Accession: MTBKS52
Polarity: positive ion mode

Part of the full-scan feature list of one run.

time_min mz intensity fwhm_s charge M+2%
1.38 365.104 2.1e1 4 - -
1.39 123.044 5.3e1 5 - -
1.40 134.044 1.8e1 4 - -
1.41 382.085 1.9e1 5 - -
1.42 104.054 3.6e1 5 - -
1.42 102.092 2.1e1 20 - -
1.42 115.036 1.9e1 7 - -
1.42 175.017 1.6e1 5 - -
1.44 118.089 1.4e1 6 - -
1.46 464.988 1.3e1 3 - -
1.47 320.138 2.6e1 3 - -
1.48 462.982 5.0e1 2 - -
1.48 485.029 2.3e1 7 - -
1.48 431.946 2.2e1 5 - -
1.48 147.079 1.7e1 7 - -
1.49 143.033 6.8e1 4 - -
1.49 125.024 6.1e1 4 - -
1.49 405.983 5.5e1 4 - -
1.49 451.987 3.1e1 8 - -
1.49 431.029 2.0e1 4 - -
1.49 243.999 1.6e1 7 - -
1.50 141.018 5.3e1 3 - -
1.50 247.126 4.2e1 3 - -
1.50 391.988 4.1e1 3 - -
1.50 263.959 2.3e1 3 - -
1.50 589.059 2.1e1 9 - -
1.50 338.180 1.8e1 2 - -
1.50 124.042 1.3e1 4 - -
1.51 147.029 6.2e1 6 - -
1.51 175.024 5.1e1 6 - -
1.51 189.121 4.7e1 3 - -
1.51 148.058 4.2e1 9 - -
1.51 291.954 2.3e1 7 - -
1.51 409.020 5.1e1 4 - -
1.51 442.979 4.9e1 4 - -
1.51 568.135 3.8e1 2 - -
1.51 201.958 3.4e1 5 - -
1.51 408.015 2.8e1 3 - -
1.51 187.108 2.5e1 7 - -
1.51 116.069 1.8e1 5 - -
1.52 406.144 4.6e1 5 - -
1.52 544.137 4.0e1 4 - -
1.53 229.156 6.7e1 4 - -
1.53 348.069 2.9e1 5 - -
1.53 175.113 1.8e1 4 - -
1.56 202.951 1.5e1 4 - -
1.57 102.090 2.6e1 10 - -
1.61 256.128 3.8e1 7 - -
1.62 228.969 5.2e1 7 - -
1.62 335.967 1.4e1 3 - -
1.62 127.036 1.4e1 21 - -
1.63 201.953 1.5e1 3 - -
1.65 130.967 2.0e1 14 - -
1.67 330.054 1.4e1 4 - -
1.68 292.135 1.4e1 6 - -
1.71 121.065 2.3e1 14 - -
1.71 186.951 1.4e1 6 - -
1.72 155.002 1.9e1 9 - -
1.73 124.046 2.9e1 9 - -
1.73 139.003 2.1e1 4 - -
1.73 128.950 2.1e1 7 - -
1.74 166.061 3.8e1 11 - -
1.74 113.030 1.3e1 3 - -
1.76 102.091 2.2e1 19 - -
1.77 348.072 3.9e1 3 - -
1.78 143.956 2.3e1 5 - -
1.78 524.191 1.3e1 7 - -
1.80 128.952 3.1e1 4 - -
1.80 257.561 1.7e1 3 - -
1.81 313.574 2.5e1 4 - -
1.81 697.094 2.2e1 5 - -
1.81 278.566 1.9e1 4 - -
1.81 568.139 1.4e1 3 - -
1.81 155.002 1.4e1 6 - -
1.84 297.103 2.1e1 3 - -
1.85 205.033 3.4e1 5 - -
1.85 217.956 2.8e1 4 - -
1.85 319.988 1.6e1 6 - -
1.87 119.048 4.9e1 5 - -
1.87 350.029 1.6e1 4 - -
1.87 167.061 1.3e1 4 - -
1.88 538.129 5.5e1 7 1 -
1.88 219.130 4.4e1 4 - -
1.88 485.119 3.9e1 3 - -
1.88 275.561 3.0e1 3 - -
1.88 524.188 2.9e1 5 - -
1.88 471.045 2.1e1 5 - -
1.88 124.043 1.7e1 4 - -
1.88 319.980 1.5e1 4 - -
1.89 219.135 4.0e1 6 - -
1.89 361.002 1.9e1 5 - -
1.89 535.178 1.5e1 4 - -
1.89 241.155 5.4e1 4 - -
1.89 219.053 2.6e1 2 - -
1.90 221.090 3.7e1 4 - -
1.90 159.029 3.1e1 8 - -
1.90 275.011 3.0e1 5 - -
1.92 142.049 3.3e1 4 - -
1.92 233.149 2.6e1 4 - -
1.93 169.011 3.9e1 6 - -
1.94 159.024 1.5e1 3 - -
1.95 260.160 5.9e1 6 - -
1.95 349.066 4.8e1 4 - -
1.96 121.065 2.6e1 4 - -
1.99 219.131 5.7e1 3 - -
1.99 241.153 5.6e1 3 1 -
2.00 141.956 6.7e1 5 - -
2.00 702.119 1.4e1 4 - -
2.03 116.069 3.6e1 6 - -
2.04 258.148 4.1e1 5 - -
2.05 284.097 6.8e1 6 - -
2.05 186.078 1.4e1 6 - -
2.05 286.091 2.2e1 2 - -
2.06 102.086 1.4e1 4 - -
2.07 348.067 1.8e1 3 - -
2.08 171.104 1.4e1 4 - -
2.09 241.156 3.3e1 6 - -
2.09 143.113 1.4e1 3 - -
2.11 130.966 3.3e1 11 - -
2.11 246.139 2.8e1 2 - -
2.11 288.196 2.3e1 3 - -
2.11 139.964 1.5e1 3 - -
2.15 241.152 1.6e1 6 - -
2.16 422.101 3.0e1 3 - -
2.16 338.071 1.3e1 6 - -
2.16 128.949 3.7e1 11 - -
2.16 143.955 1.6e1 2 - -
2.17 102.090 2.2e1 7 - -
2.18 128.953 3.3e1 9 - -
2.20 481.106 3.6e1 5 - -
2.20 175.087 1.9e1 3 - -
2.21 274.176 1.6e1 4 - -
2.22 150.052 2.0e1 4 - -
2.24 269.111 4.8e1 3 - -
2.26 351.109 3.2e1 3 - -
2.26 206.106 1.7e1 3 - -
2.27 160.074 4.8e1 3 - -
2.27 491.202 4.1e1 2 - -
2.27 209.044 2.7e1 3 - -
2.28 239.099 3.2e1 2 - -
2.28 323.067 2.1e1 4 - -
2.29 253.113 1.5e1 5 - -
2.29 115.962 1.3e1 14 - -
2.30 347.192 2.9e1 4 - -
2.30 111.981 1.5e1 2 - -
2.31 102.092 2.3e1 15 - -
2.32 128.954 3.7e1 7 - -
2.33 268.107 1.7e1 6 - -
2.34 283.127 6.5e1 2 - -
2.34 286.139 3.3e1 5 - -
2.34 120.082 1.5e1 3 - -
2.36 162.020 1.9e1 6 - -
2.36 376.180 1.9e1 5 - -
2.37 198.075 2.7e1 4 - -
2.37 145.931 1.9e1 8 - -
2.38 128.952 4.5e1 18 - -
2.39 179.046 3.8e1 7 - -
2.41 130.967 4.5e1 21 - -
2.43 305.122 3.2e1 4 - -
2.44 169.049 4.7e1 4 - -
2.44 215.141 3.0e1 10 - -
2.48 155.001 2.3e1 5 - -
2.48 288.185 2.2e1 4 - -
2.49 452.166 2.1e1 5 - -
2.49 304.149 1.8e1 2 - -
2.51 349.995 6.5e1 2 - -
2.51 111.018 2.2e1 30 - -
2.55 745.367 3.5e1 4 - -
2.55 166.398 2.1e1 2 - -
2.55 149.060 6.7e1 4 - -
2.55 240.051 6.2e1 5 - -
2.55 103.055 5.3e1 3 - -
2.56 452.180 2.5e1 6 - -
2.56 182.976 1.3e1 5 - -
2.57 171.024 1.4e1 3 - -
2.58 137.060 6.2e1 2 - -
2.58 179.064 4.2e1 4 - -
2.59 130.966 4.8e1 17 - -
2.59 338.105 4.1e1 5 - -
2.59 344.084 3.7e1 3 - -
2.59 348.176 1.8e1 3 - -
2.60 434.159 6.4e1 5 - -
2.61 295.125 2.9e1 3 - -
2.62 102.092 2.4e1 5 - -
2.63 200.138 1.8e1 3 - -
2.64 169.046 2.8e1 3 - -
2.65 370.000 6.4e1 3 - -
2.66 186.962 2.8e1 4 - -
2.66 265.126 1.7e1 2 - -
2.66 227.100 3.5e1 4 - -
2.68 115.962 1.3e1 16 - -
2.70 202.107 5.0e1 3 - -
2.71 422.154 4.4e1 3 - -
2.71 128.950 3.3e1 5 - -
2.71 494.226 1.9e1 3 - -
2.72 308.092 6.1e1 4 - -
2.73 173.126 4.4e1 2 - -
2.73 290.174 4.1e1 2 - -
2.73 331.194 3.3e1 3 - -
2.73 116.071 1.8e1 3 - -
2.74 279.133 5.1e1 3 - -
2.75 158.079 2.6e1 5 - -
2.75 186.957 2.4e1 5 - -
2.75 154.996 2.1e1 6 - -
2.76 114.967 1.6e1 11 - -
2.77 330.997 5.1e1 3 - -
2.77 274.173 3.2e1 4 - -
2.77 275.023 1.7e1 3 - -
2.78 260.161 6.4e1 3 - -
2.78 243.131 3.4e1 4 - -
2.78 516.229 2.4e1 3 - -
2.79 115.963 1.4e1 4 - -
2.81 102.090 2.5e1 8 - -
2.81 155.004 2.5e1 3 - -
2.83 275.013 1.8e1 3 - -
2.84 259.043 6.1e1 4 - -
2.84 159.026 4.2e1 5 - -
2.84 526.015 1.7e1 3 - -
2.85 254.086 2.5e1 5 - -
2.85 102.089 2.1e1 5 - -
2.86 115.966 1.9e1 6 - -
2.88 816.414 1.4e1 4 - -
2.88 114.969 1.3e1 3 - -
2.89 130.965 4.9e1 8 - -
2.90 182.981 1.5e1 3 - -
2.91 124.037 4.3e1 3 - -
2.93 319.134 4.9e1 4 - -
2.93 135.102 3.7e1 2 - -
2.93 261.137 1.8e1 3 - -
2.94 319.145 5.0e1 3 - -
2.95 388.222 1.8e1 4 - -
2.97 186.955 3.2e1 7 - -
3.00 130.968 4.5e1 9 - -
3.00 154.999 2.3e1 9 - -
3.00 182.981 2.3e1 5 - -
3.00 111.982 2.0e1 9 - -
3.04 300.098 1.4e1 3 - -
3.04 302.207 4.3e1 3 - -
3.05 206.047 2.7e1 4 - -
3.12 145.930 1.7e1 4 - -
3.13 265.154 4.3e1 4 - -
3.13 461.234 1.4e1 5 - -
3.15 700.154 4.1e1 3 - -
3.15 128.951 4.8e1 12 - -
3.16 102.091 2.3e1 9 - -
3.16 201.006 1.9e1 9 - -
3.18 154.998 2.8e1 7 - -
3.18 111.984 1.7e1 4 - -
3.18 185.978 1.3e1 4 - -
3.19 886.202 1.6e1 6 - -
3.20 146.058 6.4e1 3 - -
3.20 159.093 3.7e1 2 - -
3.20 130.065 2.1e1 3 - -
3.22 406.129 5.3e1 4 - -
3.23 207.065 3.4e1 3 - -
3.25 237.123 5.9e1 3 - -
3.26 130.969 3.9e1 4 - -
3.28 130.965 4.2e1 3 - -
3.29 154.998 3.3e1 10 - -
3.30 420.139 3.9e1 3 - -
3.30 494.171 3.7e1 3 - -
3.31 431.233 1.4e1 3 - -
3.31 171.066 2.3e1 2 - -
3.31 259.113 1.4e1 3 - -
3.32 170.053 1.9e1 3 - -
3.34 442.134 2.4e1 2 - -
3.34 605.171 2.1e1 2 - -
3.34 389.214 1.9e1 3 - -
3.34 115.965 1.7e1 17 - -
3.36 263.146 3.2e1 3 - -
3.37 346.234 2.4e1 2 - -
3.40 551.917 5.6e1 2 - -
3.40 568.104 2.3e1 5 - -
3.41 599.155 5.8e1 4 - -
3.41 186.954 3.1e1 13 - -
3.42 138.054 3.3e1 4 - -
3.42 341.137 2.4e1 3 - -
3.42 147.043 1.7e1 4 - -
3.42 600.142 1.5e1 8 - -
3.42 154.994 2.8e1 5 - -
3.45 128.952 5.1e1 24 - -
3.45 130.967 5.1e1 12 - -
3.48 154.998 2.6e1 4 - -
3.51 102.091 2.9e1 22 - -
3.52 259.109 3.2e1 10 - -
3.53 185.977 1.4e1 5 - -
3.54 457.112 6.7e1 4 1 -
3.54 127.075 6.7e1 2 - -
3.55 163.096 5.7e1 3 - -
3.56 143.962 1.3e1 6 - -
3.57 743.207 5.2e1 4 - -
3.57 130.967 3.9e1 6 - -
3.59 295.124 5.1e1 4 - -
3.59 461.108 3.1e1 3 - -
3.60 634.055 6.3e1 4 - -
3.60 680.065 4.7e1 4 - -
3.60 924.136 2.6e1 3 - -
3.60 675.081 1.7e1 2 - -
3.61 635.060 4.9e1 4 - -
3.63 130.156 2.8e1 4 - -
3.63 501.118 1.7e1 6 - -
3.64 457.110 2.7e1 4 - -
3.65 727.199 5.8e1 4 - -
3.65 295.161 5.5e1 3 - -
3.65 130.966 5.2e1 4 - -
3.65 382.235 1.9e1 4 - -
3.66 565.142 2.5e1 5 - -
3.66 115.965 1.7e1 6 - -
3.67 444.206 5.5e1 3 - -
3.67 159.962 1.7e1 3 - -
3.67 169.977 1.5e1 4 - -
3.68 147.043 3.0e1 3 - -
3.69 110.017 1.5e1 10 - -
3.70 655.175 3.5e1 3 - -
3.70 616.253 3.4e1 4 - -
3.70 263.140 3.2e1 4 - -
3.70 306.147 1.8e1 3 - -
3.71 154.998 2.4e1 14 - -
3.72 100.506 1.3e1 9 - -
3.73 112.013 1.7e1 9 - -
3.74 727.190 4.1e1 4 - -
3.75 130.968 5.5e1 7 - -
3.75 139.978 1.7e1 5 - -
3.75 637.137 3.2e1 3 - -
3.75 263.129 1.7e1 4 - -
3.78 743.196 6.9e1 5 - -
3.78 345.216 1.9e1 2 - -
3.79 680.066 6.4e1 5 - -
3.79 597.155 5.5e1 5 - -
3.79 607.596 5.5e1 5 - -
3.79 332.210 2.3e1 4 - -
3.80 681.072 4.9e1 2 - -
3.80 603.128 3.4e1 7 - -
3.81 1741.420 6.6e1 2 1 -
3.81 338.549 3.9e1 6 - -
3.81 924.627 3.2e1 3 - -
3.81 581.728 2.3e1 4 - -
3.82 604.133 1.5e1 8 - -
3.85 461.101 2.5e1 5 - -
3.85 924.123 2.5e1 5 - -
3.85 581.366 1.8e1 3 - -
3.86 609.108 4.1e1 5 - -
3.86 614.136 3.9e1 3 - -
3.86 1794.345 2.7e1 4 - -
3.87 600.106 4.8e1 4 - -
3.88 592.114 6.0e1 3 1 -
3.88 567.360 4.0e1 3 - -
3.89 445.113 3.4e1 3 1 -
3.89 215.074 3.3e1 2 - -
3.89 341.136 3.0e1 2 - -
3.90 637.142 2.5e1 3 - -
3.91 1176.316 2.5e1 2 - -
3.92 524.155 1.8e1 4 - -
3.92 649.122 2.7e1 2 - -
3.92 583.162 2.1e1 4 - -
3.93 662.069 2.6e1 4 - -
3.94 633.144 4.6e1 3 - -
3.94 333.039 3.1e1 3 - -
3.94 681.145 1.4e1 3 - -
3.97 640.267 5.2e1 4 - -
3.97 177.053 2.6e1 5 - -
3.97 641.283 2.3e1 4 - -
3.97 461.246 1.8e1 4 - -
3.98 582.149 5.7e1 6 - -
3.99 355.066 3.5e1 5 - -
3.99 341.138 1.4e1 4 - -
4.00 338.059 4.9e1 4 - -
4.01 209.151 6.9e1 3 - -
4.02 442.126 5.2e1 3 - -
4.03 610.263 4.8e1 3 - -
4.03 388.040 4.3e1 3 - -
4.03 127.077 3.4e1 3 - -
4.03 516.298 2.9e1 2 - -
4.03 272.114 4.6e1 4 - -
4.03 561.031 3.3e1 2 - -
4.03 155.066 2.0e1 3 - -
4.04 115.964 1.7e1 7 - -
4.05 618.062 6.6e1 3 - -
4.05 433.110 5.1e1 5 - -
4.05 667.091 2.5e1 3 - -
4.06 587.127 4.3e1 3 - -
4.06 433.118 4.2e1 5 - -
4.06 592.112 3.2e1 2 - -
4.06 603.098 2.6e1 3 - -
4.08 1071.123 3.1e1 2 - -
4.08 788.238 3.8e1 4 - -
4.08 304.164 3.7e1 3 - -
4.08 699.117 3.4e1 2 - -
4.09 293.064 5.2e1 4 - -
4.09 431.247 2.6e1 4 - -
4.10 322.174 5.3e1 3 - -
4.10 610.267 5.0e1 4 - -
4.11 186.957 1.9e1 7 - -
4.12 151.037 5.5e1 4 - -
4.13 159.102 3.9e1 3 - -
4.14 141.961 6.7e1 5 - -
4.14 691.664 1.9e1 4 - -
4.15 664.076 6.4e1 6 - -
4.15 566.376 4.2e1 6 - -
4.15 610.274 4.1e1 4 - -
